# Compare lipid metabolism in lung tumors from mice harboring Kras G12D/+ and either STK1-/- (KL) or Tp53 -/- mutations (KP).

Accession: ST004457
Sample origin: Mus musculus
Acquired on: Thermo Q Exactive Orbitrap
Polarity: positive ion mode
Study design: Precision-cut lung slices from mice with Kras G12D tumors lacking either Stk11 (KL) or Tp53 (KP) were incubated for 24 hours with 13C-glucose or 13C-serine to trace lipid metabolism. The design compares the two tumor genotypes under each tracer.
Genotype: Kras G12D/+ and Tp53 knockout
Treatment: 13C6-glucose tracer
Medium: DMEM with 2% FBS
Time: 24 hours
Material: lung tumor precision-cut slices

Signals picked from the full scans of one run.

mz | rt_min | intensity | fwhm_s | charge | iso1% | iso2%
678.505 | 11.78 | 5.4e5 | 4 | - | - | -
766.573 | 11.79 | 5.3e6 | 5 | 1 | 51 | -
822.600 | 11.79 | 2.6e6 | 5 | 1 | 50 | -
1426.065 | 11.79 | 1.7e6 | 5 | - | - | -
752.520 | 11.79 | 8.2e5 | 5 | - | - | -
841.576 | 11.80 | 2.3e6 | 9 | 1 | 36 | -
686.555 | 11.80 | 1.9e6 | 4 | 1 | 56 | -
1647.446 | 11.80 | 8.3e5 | 13 | - | - | -
795.593 | 11.80 | 6.6e5 | 2 | - | - | -
517.446 | 11.80 | 5.9e5 | 6 | - | - | -
704.556 | 11.81 | 1.5e6 | 11 | - | - | -
1649.444 | 11.81 | 1.2e6 | 4 | - | - | -
556.529 | 11.81 | 8.7e5 | 3 | - | - | -
1452.096 | 11.82 | 2.9e6 | 6 | - | - | -
831.559 | 11.82 | 2.0e6 | 4 | - | - | -
1627.179 | 11.82 | 1.3e6 | 2 | - | - | -
506.493 | 11.82 | 7.2e5 | 4 | - | - | -
769.556 | 11.82 | 6.4e5 | 4 | - | - | -
828.549 | 11.83 | 4.0e6 | 4 | 1 | 40 | -
1455.108 | 11.83 | 2.0e6 | 5 | 1 | 71 | -
1496.067 | 11.83 | 1.2e6 | 10 | 1 | 137 | -
1473.064 | 11.83 | 6.9e5 | 2 | - | - | -
840.573 | 11.83 | 4.4e6 | 7 | - | - | -
1598.163 | 11.83 | 1.4e6 | 2 | 1 | 79 | -
1454.103 | 11.83 | 1.3e6 | 7 | - | - | -
1573.092 | 11.83 | 1.1e6 | 3 | 1 | 134 | -
626.512 | 11.83 | 8.0e5 | 5 | - | - | -
779.571 | 11.84 | 3.0e6 | 7 | 1 | 40 | 68
775.559 | 11.84 | 3.0e6 | 4 | 1 | 75 | 108
728.580 | 11.84 | 2.4e6 | 6 | - | - | -
1529.112 | 11.84 | 2.4e6 | 8 | 1 | 79 | -
737.610 | 11.84 | 2.0e6 | 5 | 1 | 53 | -
1584.195 | 11.84 | 1.6e6 | 2 | - | - | -
1501.147 | 11.84 | 1.2e6 | 3 | - | - | -
724.527 | 11.84 | 1.0e6 | 3 | - | - | -
1571.087 | 11.84 | 9.9e5 | 3 | - | - | -
1422.087 | 11.84 | 5.6e5 | 3 | - | - | -
1505.122 | 11.85 | 5.2e6 | 4 | 1 | 87 | 48
1549.089 | 11.85 | 4.9e6 | 4 | 1 | 81 | 42
804.550 | 11.85 | 4.3e6 | 4 | 1 | 45 | -
733.595 | 11.85 | 3.0e6 | 3 | 1 | 60 | -
727.576 | 11.85 | 2.5e6 | 6 | - | - | -
1546.083 | 11.85 | 2.3e6 | 3 | 1 | 122 | 47
774.555 | 11.85 | 1.6e6 | 4 | - | - | -
736.606 | 11.85 | 1.3e6 | 4 | - | - | -
731.590 | 11.86 | 2.7e6 | 6 | - | - | -
1484.135 | 11.86 | 1.7e6 | 4 | 1 | 113 | 65
1475.119 | 11.86 | 1.6e6 | 3 | - | - | -
771.545 | 11.87 | 1.7e6 | 4 | 1 | 53 | 91
1553.109 | 11.87 | 1.6e6 | 4 | - | - | -
739.616 | 11.87 | 1.1e6 | 4 | - | - | -
843.583 | 11.87 | 1.0e6 | 8 | - | - | -
1472.064 | 11.87 | 6.4e5 | 8 | - | - | -
781.555 | 11.88 | 2.9e6 | 9 | - | - | -
1472.103 | 11.88 | 2.2e6 | 5 | 1 | 94 | -
1510.128 | 11.88 | 1.1e6 | 8 | - | - | -
1504.159 | 11.88 | 9.5e5 | 9 | - | - | -
696.561 | 11.89 | 5.1e6 | 5 | 1 | 45 | 106
1478.112 | 11.89 | 4.6e6 | 4 | 1 | 97 | -
700.575 | 11.89 | 4.6e6 | 5 | 1 | 35 | 50
816.588 | 11.89 | 1.0e6 | 6 | - | - | -
802.635 | 11.89 | 9.4e5 | 7 | - | - | -
1484.088 | 11.89 | 8.5e5 | 3 | - | - | -
1502.153 | 11.89 | 7.3e5 | 5 | - | - | -
694.554 | 11.90 | 3.8e6 | 5 | 1 | 53 | -
1457.137 | 11.90 | 1.5e6 | 6 | - | - | -
1533.122 | 11.90 | 1.5e6 | 3 | 1 | 48 | 69
1480.072 | 11.90 | 1.2e6 | 4 | 1 | 127 | -
1464.158 | 11.90 | 9.4e5 | 7 | - | - | -
734.511 | 11.90 | 7.5e5 | 4 | - | - | -
1511.128 | 11.90 | 1.3e6 | 6 | 1 | 119 | -
623.502 | 11.90 | 8.4e5 | 6 | - | - | -
1448.104 | 11.91 | 3.9e6 | 5 | 1 | 97 | 101
1480.035 | 11.91 | 3.8e6 | 5 | 1 | 90 | 47
1459.144 | 11.91 | 1.1e6 | 4 | 1 | 92 | 110
1539.206 | 11.91 | 7.9e5 | 3 | - | - | -
796.523 | 11.91 | 6.5e5 | 8 | - | - | -
753.565 | 11.92 | 4.9e6 | 6 | - | - | -
772.526 | 11.92 | 4.4e6 | 8 | 1 | 49 | -
752.562 | 11.92 | 3.7e6 | 7 | - | - | -
1483.045 | 11.92 | 3.4e6 | 5 | 1 | 82 | -
747.546 | 11.92 | 3.2e6 | 6 | 1 | 66 | 84
757.580 | 11.92 | 2.9e6 | 6 | - | - | -
1486.061 | 11.92 | 9.2e5 | 9 | - | - | -
842.625 | 11.93 | 5.0e6 | 6 | 1 | 52 | 18
751.559 | 11.93 | 4.7e6 | 6 | - | - | -
750.556 | 11.93 | 2.9e6 | 5 | - | - | -
778.635 | 11.93 | 1.7e6 | 8 | - | - | -
602.513 | 11.93 | 1.1e6 | 6 | - | - | -
1465.167 | 11.93 | 7.3e5 | 3 | - | - | -
739.508 | 11.93 | 6.5e5 | 6 | - | - | -
575.487 | 11.93 | 6.2e5 | 3 | - | - | -
599.502 | 11.94 | 3.7e6 | 6 | 1 | 36 | -
1459.046 | 11.94 | 3.6e6 | 5 | 1 | 72 | 56
727.558 | 11.94 | 2.8e6 | 6 | - | - | -
648.495 | 11.94 | 2.8e6 | 6 | 1 | 38 | -
733.578 | 11.94 | 2.3e6 | 4 | - | - | -
1432.035 | 11.94 | 2.2e6 | 4 | 1 | 84 | -
725.552 | 11.94 | 2.0e6 | 7 | - | - | -
1458.141 | 11.94 | 1.4e6 | 7 | - | - | -
1463.156 | 11.94 | 1.2e6 | 5 | - | - | -
818.622 | 11.94 | 1.2e6 | 6 | - | - | -
882.600 | 11.94 | 9.6e5 | 7 | - | - | -
755.573 | 11.95 | 4.9e6 | 7 | 1 | 53 | -
729.565 | 11.95 | 4.3e6 | 6 | 1 | 71 | 96
575.503 | 11.95 | 3.8e6 | 6 | 1 | 35 | -
728.562 | 11.95 | 3.5e6 | 4 | - | - | -
710.511 | 11.95 | 2.8e6 | 6 | 1 | 54 | -
726.555 | 11.95 | 1.9e6 | 6 | - | - | -
790.573 | 11.95 | 1.7e6 | 4 | - | - | -
750.533 | 11.95 | 1.3e6 | 3 | - | - | -
723.545 | 11.95 | 1.3e6 | 5 | - | - | -
724.548 | 11.95 | 1.3e6 | 6 | - | - | -
706.606 | 11.95 | 1.1e6 | 4 | - | - | -
607.565 | 11.95 | 1.0e6 | 6 | - | - | -
1465.038 | 11.95 | 9.4e5 | 7 | - | - | -
770.568 | 11.95 | 8.5e5 | 7 | - | - | -
1531.074 | 11.95 | 8.4e5 | 3 | - | - | -
699.515 | 11.95 | 6.9e5 | 6 | - | - | -
795.574 | 11.95 | 6.5e5 | 6 | - | - | -
754.571 | 11.96 | 3.1e6 | 8 | - | - | -
704.598 | 11.96 | 2.6e6 | 5 | 1 | 44 | -
800.578 | 11.96 | 2.3e6 | 6 | 1 | 45 | -
699.582 | 11.96 | 2.0e6 | 5 | - | - | -
781.621 | 11.96 | 9.9e5 | 6 | - | - | -
1617.161 | 11.96 | 9.0e5 | 5 | - | - | -
793.592 | 11.97 | 3.3e6 | 5 | - | - | -
727.537 | 11.97 | 1.4e6 | 5 | 1 | 44 | -
578.513 | 11.97 | 1.3e6 | 5 | - | - | -
714.540 | 11.97 | 6.4e5 | 5 | - | - | -
700.586 | 11.97 | 2.8e6 | 5 | 1 | 70 | 102
738.505 | 11.97 | 1.7e6 | 5 | - | - | -
727.607 | 11.97 | 9.4e5 | 9 | 1 | 55 | -
627.534 | 11.97 | 8.9e5 | 10 | - | - | -
606.553 | 11.97 | 7.5e5 | 10 | - | - | -
1583.200 | 11.97 | 7.0e5 | 3 | - | - | -
698.579 | 11.98 | 2.4e6 | 5 | - | - | -
698.511 | 11.98 | 1.9e6 | 8 | - | - | -
1508.142 | 11.98 | 1.8e6 | 5 | 1 | 87 | -
819.621 | 11.98 | 1.6e6 | 5 | - | - | -
1620.174 | 11.98 | 1.4e6 | 4 | 1 | 64 | -
830.567 | 11.98 | 1.3e6 | 6 | 1 | 78 | -
1649.445 | 11.98 | 1.3e6 | 10 | - | - | -
1548.099 | 11.98 | 1.2e6 | 5 | - | - | -
1505.133 | 11.98 | 1.1e6 | 4 | - | - | -
650.511 | 11.98 | 9.6e5 | 3 | - | - | -
1651.446 | 11.98 | 6.2e5 | 7 | - | - | -
1204.776 | 11.98 | 6.2e5 | 4 | - | - | -
1449.067 | 11.98 | 5.6e5 | 4 | - | - | -
833.637 | 11.98 | 5.4e5 | 3 | - | - | -
830.634 | 11.98 | 5.3e5 | 6 | - | - | -
686.511 | 11.98 | 4.8e5 | 3 | - | - | -
1479.145 | 11.99 | 1.5e6 | 6 | - | - | -
842.580 | 11.99 | 1.0e6 | 8 | 1 | 82 | -
1557.153 | 11.99 | 9.0e5 | 3 | 1 | 74 | -
824.638 | 11.99 | 8.7e5 | 5 | - | - | -
1616.160 | 11.99 | 8.1e5 | 3 | - | - | -
1595.170 | 12.00 | 3.3e6 | 5 | 1 | 100 | 65
1551.111 | 12.00 | 1.9e6 | 7 | 1 | 91 | 92
862.613 | 12.00 | 1.8e6 | 7 | - | - | -
1506.050 | 12.00 | 1.4e6 | 3 | 1 | 97 | -
712.528 | 12.00 | 1.4e6 | 5 | 1 | 43 | -
825.641 | 12.00 | 1.3e6 | 7 | - | - | -
1510.066 | 12.00 | 1.3e6 | 8 | 1 | 85 | -
757.606 | 12.00 | 1.2e6 | 7 | - | - | -
763.624 | 12.00 | 1.1e6 | 6 | - | - | -
754.595 | 12.00 | 1.0e6 | 7 | - | - | -
1512.171 | 12.00 | 9.0e5 | 3 | - | - | -
1618.163 | 12.00 | 8.6e5 | 7 | - | - | -
1575.115 | 12.00 | 8.5e5 | 4 | - | - | -
1537.181 | 12.00 | 8.4e5 | 3 | - | - | -
1498.123 | 12.00 | 8.3e5 | 4 | 1 | 94 | -
1577.123 | 12.00 | 7.4e5 | 5 | 1 | 115 | -
517.446 | 12.00 | 4.7e5 | 6 | - | - | -
750.543 | 12.01 | 4.1e6 | 5 | 1 | 45 | -
1474.121 | 12.01 | 2.5e6 | 6 | 1 | 75 | 78
704.522 | 12.01 | 2.4e6 | 6 | 1 | 50 | -
821.628 | 12.01 | 1.6e6 | 5 | - | - | -
1619.172 | 12.01 | 1.4e6 | 4 | - | - | -
1532.065 | 12.01 | 1.2e6 | 4 | 1 | 114 | 75
816.609 | 12.01 | 9.5e5 | 6 | - | - | -
1646.447 | 12.01 | 8.3e5 | 10 | - | - | -
1530.127 | 12.01 | 7.6e5 | 4 | - | - | -
859.652 | 12.02 | 4.3e6 | 6 | 1 | 50 | 29
719.604 | 12.02 | 2.2e6 | 4 | - | - | -
1533.153 | 12.02 | 1.7e6 | 4 | 1 | 60 | -
1485.057 | 12.02 | 1.7e6 | 9 | - | - | -
522.596 | 12.02 | 1.7e6 | 8 | 1 | 54 | -
756.602 | 12.02 | 1.1e6 | 4 | - | - | -
789.546 | 12.02 | 1.1e6 | 6 | - | - | -
755.598 | 12.02 | 1.0e6 | 6 | - | - | -
1650.444 | 12.02 | 9.5e5 | 7 | - | - | -
1557.094 | 12.02 | 9.2e5 | 5 | - | - | -
868.641 | 12.02 | 6.7e5 | 4 | - | - | -
1187.750 | 12.02 | 6.0e5 | 5 | - | - | -
889.020 | 12.03 | 3.5e6 | 4 | 2 | 98 | -
1508.064 | 12.03 | 1.9e6 | 4 | 1 | 87 | -
625.519 | 12.03 | 1.4e6 | 6 | 1 | 56 | -
1532.143 | 12.03 | 9.3e5 | 5 | - | - | -
816.573 | 12.03 | 9.3e5 | 6 | - | - | -
1484.148 | 12.03 | 7.8e5 | 6 | - | - | -
1489.099 | 12.03 | 7.5e5 | 3 | - | - | -
839.561 | 12.03 | 5.5e5 | 5 | - | - | -
512.197 | 12.04 | 4.4e6 | 5 | 1 | 26 | -
815.991 | 12.04 | 2.2e6 | 5 | 2 | 132 | -
1265.845 | 12.04 | 1.9e6 | 5 | 1 | 91 | -
601.519 | 12.04 | 1.7e6 | 5 | 1 | 39 | -
974.749 | 12.04 | 1.2e6 | 4 | - | - | -
736.528 | 12.04 | 1.1e6 | 4 | - | - | -
863.616 | 12.04 | 1.0e6 | 6 | - | - | -
1630.976 | 12.04 | 9.3e5 | 6 | 1 | 105 | 50
760.614 | 12.04 | 9.2e5 | 2 | - | - | -
1433.116 | 12.04 | 7.6e5 | 3 | - | - | -
775.545 | 12.04 | 7.2e5 | 4 | - | - | -
696.494 | 12.04 | 6.6e5 | 6 | - | - | -
1440.042 | 12.04 | 4.9e5 | 5 | - | - | -
861.609 | 12.04 | 3.0e6 | 6 | - | - | -
632.509 | 12.04 | 1.5e6 | 4 | 1 | 52 | -
1777.032 | 12.04 | 1.3e6 | 4 | 1 | 98 | 53
781.590 | 12.04 | 8.8e5 | 6 | - | - | -
723.594 | 12.04 | 8.7e5 | 9 | - | - | -
1647.446 | 12.04 | 8.5e5 | 9 | 1 | 155 | -
720.608 | 12.04 | 8.3e5 | 6 | - | - | -
776.559 | 12.04 | 7.8e5 | 6 | - | - | -
840.618 | 12.04 | 6.6e5 | 3 | - | - | -
1463.122 | 12.04 | 5.1e5 | 5 | - | - | -
858.600 | 12.05 | 3.4e6 | 7 | 1 | 50 | 35
797.587 | 12.05 | 2.6e6 | 12 | - | - | -
657.234 | 12.05 | 1.9e6 | 5 | - | - | -
738.541 | 12.05 | 1.7e6 | 3 | 1 | 43 | -
788.519 | 12.05 | 1.7e6 | 6 | - | - | -
1434.123 | 12.05 | 1.1e6 | 4 | 1 | 66 | -
828.998 | 12.05 | 1.1e6 | 3 | 2 | 89 | -
734.965 | 12.05 | 8.1e5 | 4 | - | - | -
1194.817 | 12.05 | 7.8e5 | 4 | 1 | 109 | -
707.597 | 12.05 | 6.8e5 | 4 | - | - | -
544.457 | 12.05 | 6.4e5 | 4 | - | - | -
1575.148 | 12.06 | 1.8e6 | 2 | - | - | -
902.029 | 12.06 | 1.6e6 | 4 | 2 | 92 | -
1577.160 | 12.06 | 1.2e6 | 2 | 1 | 113 | -
780.588 | 12.06 | 9.3e5 | 5 | - | - | -
975.752 | 12.06 | 8.3e5 | 4 | - | - | -
815.561 | 12.06 | 7.8e5 | 8 | - | - | -
753.590 | 12.06 | 6.3e5 | 7 | - | - | -
820.583 | 12.07 | 3.7e6 | 4 | 1 | 52 | -
793.582 | 12.07 | 3.1e6 | 2 | - | - | -
801.641 | 12.07 | 3.1e6 | 4 | 1 | 55 | 39
792.610 | 12.07 | 2.9e6 | 4 | - | - | -
752.557 | 12.07 | 1.9e6 | 4 | - | - | -
823.593 | 12.07 | 1.7e6 | 4 | 1 | 42 | -
728.603 | 12.07 | 1.2e6 | 5 | 1 | 68 | -
1483.142 | 12.07 | 6.5e5 | 7 | - | - | -
796.624 | 12.08 | 3.5e6 | 4 | - | - | -
676.528 | 12.08 | 2.8e6 | 7 | 1 | 54 | -
1479.108 | 12.08 | 2.1e6 | 5 | 1 | 63 | -
816.552 | 12.08 | 1.1e6 | 7 | - | - | -
1335.850 | 12.08 | 9.8e5 | 4 | 1 | 101 | -
531.462 | 12.08 | 9.7e5 | 9 | - | - | -
769.590 | 12.08 | 7.7e5 | 3 | - | - | -
779.541 | 12.08 | 5.9e5 | 4 | - | - | -
1465.168 | 12.09 | 3.4e6 | 4 | 1 | 94 | 66
1476.098 | 12.09 | 2.5e6 | 4 | 1 | 112 | 47
1408.073 | 12.09 | 1.7e6 | 3 | 1 | 89 | 85
1504.108 | 12.09 | 1.3e6 | 3 | - | - | -
807.637 | 12.09 | 9.2e5 | 4 | - | - | -
1530.187 | 12.10 | 1.4e6 | 4 | 1 | 113 | 94
1491.059 | 12.10 | 5.8e5 | 6 | - | - | -
1492.130 | 12.11 | 5.1e6 | 5 | - | - | -
612.180 | 12.11 | 1.3e6 | 7 | - | - | -
778.536 | 12.11 | 1.2e6 | 8 | - | - | -
1511.274 | 12.11 | 9.4e5 | 4 | 1 | 113 | -
770.509 | 12.11 | 1.5e6 | 7 | - | - | -
1532.102 | 12.11 | 8.7e5 | 5 | 1 | 109 | -
1464.176 | 12.11 | 6.9e5 | 4 | - | - | -
611.184 | 12.12 | 1.9e6 | 7 | - | - | -
1515.188 | 12.12 | 1.3e6 | 8 | - | - | -
777.599 | 12.12 | 6.5e5 | 10 | - | - | -
1496.046 | 12.13 | 2.6e6 | 5 | 1 | 98 | -
1514.283 | 12.13 | 7.4e5 | 5 | - | - | -
1507.161 | 12.14 | 1.8e6 | 5 | - | - | -
1517.191 | 12.14 | 1.3e6 | 4 | - | - | -
796.583 | 12.15 | 4.5e6 | 13 | - | - | -
610.183 | 12.15 | 4.4e6 | 5 | - | - | -
799.594 | 12.15 | 3.0e6 | 12 | 1 | 47 | -
768.681 | 12.15 | 1.3e6 | 7 | 1 | 79 | -
1523.211 | 12.15 | 6.6e5 | 3 | - | - | -
693.525 | 12.16 | 3.5e6 | 6 | - | - | -
695.531 | 12.16 | 3.5e6 | 5 | 1 | 29 | -
1467.115 | 12.16 | 2.1e6 | 9 | - | - | -
1514.092 | 12.16 | 1.8e6 | 5 | 1 | 114 | -
607.508 | 12.17 | 1.5e6 | 4 | - | - | -
1532.143 | 12.17 | 1.3e6 | 4 | 1 | 134 | -
1509.164 | 12.18 | 1.3e6 | 5 | 1 | 118 | -
1438.112 | 12.18 | 1.0e6 | 7 | 1 | 91 | -
795.598 | 12.18 | 5.6e6 | 6 | 1 | 35 | -
1526.144 | 12.18 | 5.0e6 | 9 | 1 | 96 | -
754.537 | 12.18 | 4.3e6 | 5 | 1 | 42 | -
707.517 | 12.18 | 8.8e5 | 3 | - | - | -
1480.068 | 12.18 | 7.5e5 | 4 | 1 | 100 | -
502.292 | 12.18 | 7.0e5 | 5 | - | - | -
1490.090 | 12.19 | 3.7e6 | 3 | 1 | 93 | 85
768.552 | 12.19 | 2.7e6 | 2 | - | - | -
1534.155 | 12.19 | 1.7e6 | 6 | 1 | 81 | -
863.674 | 12.19 | 9.2e5 | 4 | - | - | -
705.590 | 12.19 | 8.2e5 | 3 | - | - | -
1434.089 | 12.20 | 3.7e6 | 4 | 1 | 70 | 53
816.589 | 12.20 | 3.7e6 | 5 | 1 | 52 | -
1466.112 | 12.20 | 2.9e6 | 9 | - | - | -
730.537 | 12.20 | 2.3e6 | 5 | - | - | -
1478.072 | 12.20 | 1.1e6 | 4 | - | - | -
1506.088 | 12.20 | 7.6e5 | 5 | - | - | -
1416.042 | 12.20 | 6.4e5 | 5 | - | - | -
861.668 | 12.21 | 4.3e6 | 5 | - | - | -
704.578 | 12.21 | 1.3e6 | 20 | - | - | -
1516.103 | 12.21 | 1.3e6 | 6 | 1 | 112 | -
779.627 | 12.21 | 9.3e5 | 4 | 1 | 76 | 108
669.333 | 12.22 | 2.0e6 | 5 | 1 | 32 | -
571.578 | 12.23 | 3.9e6 | 5 | 1 | 41 | -
1498.062 | 12.23 | 2.2e6 | 5 | 1 | 93 | -
1508.104 | 12.23 | 2.2e6 | 7 | - | - | -
1437.099 | 12.23 | 1.7e6 | 6 | - | - | -
1515.216 | 12.23 | 1.4e6 | 7 | 1 | 77 | 86
1401.051 | 12.23 | 9.1e5 | 2 | - | - | -
553.568 | 12.24 | 4.0e6 | 6 | 1 | 56 | -
786.581 | 12.24 | 2.7e6 | 11 | - | - | -
559.508 | 12.24 | 1.2e6 | 4 | - | - | -
722.511 | 12.24 | 1.0e6 | 13 | - | - | -
1534.115 | 12.24 | 1.0e6 | 8 | 1 | 98 | -
1543.219 | 12.24 | 8.7e5 | 4 | - | - | -
809.577 | 12.24 | 8.1e5 | 2 | - | - | -
1426.058 | 12.24 | 5.0e6 | 6 | 1 | 65 | -
1539.228 | 12.24 | 2.3e6 | 6 | 1 | 69 | 45
1465.119 | 12.24 | 2.2e6 | 10 | - | - | -
793.694 | 12.24 | 1.2e6 | 7 | - | - | -
790.684 | 12.24 | 1.2e6 | 7 | - | - | -
586.527 | 12.24 | 1.1e6 | 8 | - | - | -
1521.237 | 12.24 | 1.0e6 | 4 | 1 | 96 | -
706.516 | 12.24 | 1.0e6 | 6 | - | - | -
1525.245 | 12.24 | 5.2e5 | 3 | - | - | -
785.667 | 12.25 | 3.0e6 | 6 | 1 | 63 | 100
1443.060 | 12.25 | 3.0e6 | 6 | 1 | 115 | -
783.661 | 12.25 | 2.5e6 | 6 | 1 | 75 | -
1552.167 | 12.25 | 2.4e6 | 6 | 1 | 114 | -
1509.108 | 12.25 | 2.3e6 | 7 | - | - | -
782.657 | 12.25 | 2.1e6 | 7 | - | - | -
798.540 | 12.25 | 7.6e5 | 5 | - | - | -
546.524 | 12.26 | 1.5e6 | 4 | 1 | 48 | -
564.535 | 12.26 | 1.3e6 | 7 | - | - | -
822.600 | 12.26 | 1.1e6 | 7 | - | - | -
585.503 | 12.26 | 6.3e5 | 3 | - | - | -
1481.125 | 12.27 | 2.6e6 | 5 | 1 | 98 | 41
791.687 | 12.27 | 1.8e6 | 8 | - | - | -
1510.121 | 12.28 | 4.4e6 | 6 | 1 | 100 | 65
1476.073 | 12.28 | 3.8e6 | 9 | 1 | 76 | -
1478.117 | 12.28 | 3.4e6 | 4 | 1 | 90 | 49
1538.225 | 12.28 | 2.7e6 | 5 | - | - | -
577.519 | 12.28 | 2.7e6 | 6 | 1 | 39 | -
1418.057 | 12.28 | 1.6e6 | 3 | 1 | 62 | 44
1428.071 | 12.28 | 1.5e6 | 7 | 1 | 92 | -
1466.122 | 12.28 | 1.2e6 | 6 | - | - | -
821.615 | 12.28 | 1.0e6 | 6 | - | - | -
577.506 | 12.28 | 6.9e5 | 4 | - | - | -
585.524 | 12.29 | 3.4e6 | 6 | - | - | -
1442.058 | 12.29 | 2.9e6 | 7 | - | - | -
731.580 | 12.29 | 2.7e6 | 6 | - | - | -
733.589 | 12.29 | 2.7e6 | 8 | - | - | -
789.681 | 12.29 | 2.3e6 | 6 | - | - | -
1537.134 | 12.29 | 1.4e6 | 9 | - | - | -
1436.068 | 12.29 | 1.3e6 | 3 | - | - | -
729.574 | 12.29 | 1.2e6 | 7 | - | - | -
1579.188 | 12.29 | 1.1e6 | 6 | - | - | -
779.569 | 12.29 | 1.1e6 | 5 | - | - | -
580.529 | 12.29 | 1.0e6 | 6 | - | - | -
1468.074 | 12.30 | 2.0e6 | 4 | 1 | 94 | -
728.571 | 12.30 | 1.4e6 | 3 | - | - | -
1467.058 | 12.30 | 6.9e5 | 9 | - | - | -
577.495 | 12.30 | 6.8e5 | 4 | - | - | -
705.552 | 12.31 | 2.3e6 | 5 | 1 | 33 | -
609.523 | 12.31 | 1.0e6 | 4 | - | - | -
1503.096 | 12.31 | 8.8e5 | 3 | - | - | -
863.626 | 12.31 | 7.5e5 | 10 | - | - | -
556.493 | 12.31 | 6.9e5 | 5 | - | - | -
1554.182 | 12.31 | 4.5e6 | 5 | 1 | 73 | 41
704.548 | 12.31 | 2.4e6 | 5 | - | - | -
688.527 | 12.31 | 2.3e6 | 6 | 1 | 39 | -
1500.076 | 12.31 | 1.8e6 | 10 | 1 | 74 | -
723.514 | 12.31 | 5.8e5 | 4 | - | - | -
745.606 | 12.32 | 4.4e6 | 7 | - | - | -
1509.164 | 12.32 | 1.1e6 | 5 | - | - | -
1472.095 | 12.32 | 8.4e5 | 4 | - | - | -
755.607 | 12.32 | 8.1e5 | 8 | - | - | -
1511.170 | 12.32 | 7.2e5 | 4 | - | - | -
561.524 | 12.32 | 5.4e5 | 5 | - | - | -
730.575 | 12.33 | 3.1e6 | 8 | - | - | -
743.531 | 12.33 | 1.1e6 | 10 | - | - | -
1478.085 | 12.33 | 1.1e6 | 6 | - | - | -
1648.447 | 12.33 | 8.3e5 | 10 | - | - | -
809.579 | 12.34 | 1.2e6 | 5 | - | - | -
521.456 | 12.34 | 9.6e5 | 5 | - | - | -
1566.222 | 12.34 | 7.7e5 | 4 | 1 | 74 | -
